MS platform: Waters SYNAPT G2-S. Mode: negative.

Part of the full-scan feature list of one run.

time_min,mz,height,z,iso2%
0.70,145.062,2.1e3,-,-
0.70,238.933,5.0e2,-,-
0.76,159.030,2.0e3,-,-
0.76,632.202,1.7e3,-,-
0.85,174.041,1.7e3,-,-
0.85,245.078,1.6e3,-,-
0.85,127.052,1.1e3,-,-
0.85,145.014,6.5e2,-,-
0.91,217.976,1.8e3,-,-
0.91,281.029,1.4e3,-,-
0.91,254.856,6.4e2,-,-
0.99,154.998,2.6e3,-,-
0.99,363.879,1.4e3,-,-
0.99,228.940,1.4e3,-,-
0.99,341.897,1.3e3,-,-
0.99,360.055,9.5e2,-,-
0.99,422.000,8.8e2,-,-
1.04,354.932,1.5e3,-,-
1.04,568.938,1.2e3,-,-
1.04,292.957,1.1e3,-,-
1.04,370.906,6.8e2,-,-
1.04,180.912,4.2e2,-,-
1.10,408.998,2.2e3,-,-
1.10,213.000,1.6e3,-,-
1.10,248.968,1.2e3,-,-
1.10,173.092,9.0e2,-,-
1.10,199.940,8.4e2,-,-
1.10,280.987,8.1e2,-,-
1.18,342.941,2.4e3,-,-
1.18,188.056,2.3e3,-,-
1.18,110.025,2.3e3,-,-
1.18,347.946,2.1e3,-,-
1.18,159.066,1.7e3,-,-
1.18,202.071,1.5e3,-,-
1.18,353.994,1.4e3,-,-
1.18,160.061,1.3e3,-,-
1.18,315.070,1.3e3,-,-
1.18,173.081,8.9e2,-,-
1.18,284.991,5.2e2,-,-
1.18,170.046,4.3e2,-,-
1.18,219.992,3.7e2,-,-
1.24,288.119,2.1e3,-,-
1.24,310.100,2.0e3,-,-
1.24,236.968,1.6e3,-,-
1.24,293.086,6.8e2,-,-
1.24,408.069,5.6e2,-,-
1.24,336.073,5.3e2,-,-
1.24,331.026,3.7e2,-,-
1.24,340.067,2.9e2,-,-
1.24,409.042,2.6e2,-,-
1.32,225.062,2.4e3,-,-
1.32,327.082,8.5e2,-,-
1.32,308.084,7.4e2,-,-
1.32,123.009,5.0e2,-,-
1.32,165.067,4.3e2,-,-
1.32,400.099,4.0e2,-,-
1.32,151.001,3.5e2,-,-
1.32,516.078,2.6e2,-,-
1.38,172.062,9.9e2,-,-
1.38,289.056,8.8e2,-,-
1.38,323.038,7.2e2,-,-
1.38,200.056,5.6e2,-,-
1.38,458.037,4.7e2,-,-
1.38,190.982,4.2e2,-,-
1.38,168.077,4.1e2,-,-
1.46,152.072,2.1e3,-,-
1.46,216.033,1.4e3,-,-
1.46,166.013,1.1e3,-,-
1.46,344.040,8.3e2,-,-
1.46,259.084,6.6e2,-,-
1.46,222.999,4.3e2,-,-
1.51,133.050,1.9e3,-,-
1.51,242.066,1.1e3,-,-
1.51,212.056,7.8e2,-,-
1.51,267.018,5.0e2,-,-
1.51,231.098,4.2e2,-,-
1.57,103.040,1.9e3,-,-
1.57,135.031,1.1e3,-,-
1.57,252.054,7.4e2,-,-
1.57,186.930,4.9e2,-,-
1.65,194.049,2.6e3,-,-
1.65,267.096,2.5e3,-,-
1.65,245.093,1.8e3,-,-
1.65,143.035,1.8e3,-,-
1.65,503.068,1.3e3,-,-
1.65,289.087,1.0e3,-,-
1.65,439.018,8.6e2,-,-
1.65,433.122,7.5e2,-,-
1.65,210.039,7.3e2,-,-
1.65,352.114,4.0e2,-,-
1.71,203.997,1.4e3,-,-
1.71,298.042,1.3e3,-,-
1.71,405.102,1.3e3,-,-
1.71,213.088,9.0e2,-,-
1.71,174.956,7.0e2,-,-
1.79,246.043,9.3e2,-,-
1.79,173.046,7.7e2,-,-
1.85,277.083,2.4e3,-,-
1.85,220.065,1.4e3,-,-
1.85,161.082,1.4e3,-,-
1.85,152.036,8.9e2,-,-
1.93,355.066,2.6e3,-,-
1.93,429.103,2.5e3,-,-
1.93,217.072,2.1e3,-,-
1.93,234.992,2.1e3,-,-
1.93,290.033,1.8e3,-,-
1.93,159.032,1.3e3,-,-
1.93,171.067,1.3e3,-,-
1.93,331.100,1.1e3,-,-
1.93,395.155,6.5e2,-,-
1.99,333.081,2.5e3,-,-
1.99,233.103,1.8e3,-,-
1.99,231.086,1.3e3,-,-
1.99,290.069,1.3e3,-,-
1.99,431.118,7.2e2,-,-
2.05,393.139,2.1e3,-,-
2.05,387.092,2.1e3,-,-
2.05,232.028,1.9e3,-,-
2.05,117.056,1.8e3,-,-
2.05,413.108,1.8e3,-,-
2.05,348.115,1.4e3,-,-
2.13,349.132,2.3e3,-,-
2.13,319.047,2.1e3,-,-
2.13,445.132,1.3e3,-,-
2.13,418.177,1.1e3,-,-
2.19,387.127,1.6e3,-,-
2.27,255.088,2.0e3,-,-
2.33,332.116,2.3e3,-,-
2.33,315.017,1.5e3,-,-
2.33,397.078,1.4e3,-,-
2.33,355.102,1.2e3,-,-
2.33,318.102,9.7e2,-,-
2.41,417.139,2.3e3,-,-
2.41,457.169,2.0e3,-,-
2.41,389.145,1.0e3,-,-
2.47,285.134,2.6e3,-,-
2.47,333.137,2.3e3,-,-
2.47,299.023,1.8e3,-,-
2.47,461.201,1.6e3,-,-
2.47,292.122,1.5e3,-,-
2.47,337.149,6.5e2,-,-
2.53,219.064,2.0e3,-,-
2.53,331.139,1.5e3,-,-
2.53,225.077,1.4e3,-,-
2.53,235.061,7.8e2,-,-
2.61,203.129,1.9e3,-,-
2.61,307.122,1.2e3,-,-
2.61,157.087,1.1e3,-,-
2.61,341.032,9.8e2,-,-
2.67,103.004,2.3e3,-,-
2.67,349.149,2.2e3,-,-
2.67,429.175,1.9e3,-,-
2.67,447.186,1.8e3,-,-
2.67,329.032,1.5e3,-,-
2.67,369.118,1.4e3,-,-
2.75,114.028,1.5e3,-,-
2.75,157.014,1.4e3,-,-
2.75,334.135,1.2e3,-,-
2.75,344.116,7.5e2,-,-
2.89,325.092,2.5e3,-,-
2.95,405.048,2.2e3,-,-
3.01,380.174,1.7e3,-,-
3.01,137.024,7.9e2,-,-
3.09,197.081,2.5e3,-,-
3.09,347.170,2.3e3,-,-
3.09,283.118,1.8e3,-,-
3.09,283.155,1.6e3,-,-
3.09,332.117,1.4e3,-,-
3.09,477.100,1.2e3,-,-
3.09,343.048,8.6e2,-,-
3.15,287.149,2.4e3,-,-
3.15,527.247,2.1e3,-,-
3.15,289.038,1.4e3,-,-
3.15,315.180,1.1e3,-,-
3.15,213.113,9.6e2,-,-
3.23,439.122,2.5e3,-,-
3.23,443.153,2.3e3,-,-
3.23,497.199,1.6e3,-,-
3.23,469.168,1.4e3,-,-
3.23,299.022,1.3e3,-,-
3.23,205.049,4.8e2,-,-
3.23,449.106,3.8e2,-,-
3.29,445.170,2.6e3,-,-
3.29,443.189,2.2e3,1,72
3.29,306.991,2.1e3,-,-
3.29,425.108,1.8e3,-,-
3.29,555.242,1.8e3,-,-
3.29,421.112,1.6e3,-,-
3.29,299.160,1.3e3,-,-
3.29,271.029,1.3e3,-,-
3.29,381.117,1.1e3,-,-
3.29,330.137,1.0e3,-,-
3.29,287.186,6.4e2,-,-
3.29,193.086,6.3e2,-,-
3.29,455.153,6.1e2,-,-
3.29,233.082,4.3e2,-,-
3.37,278.102,2.1e3,-,-
3.37,451.123,1.5e3,-,-
3.37,215.128,1.2e3,-,-
3.37,223.097,9.9e2,-,-
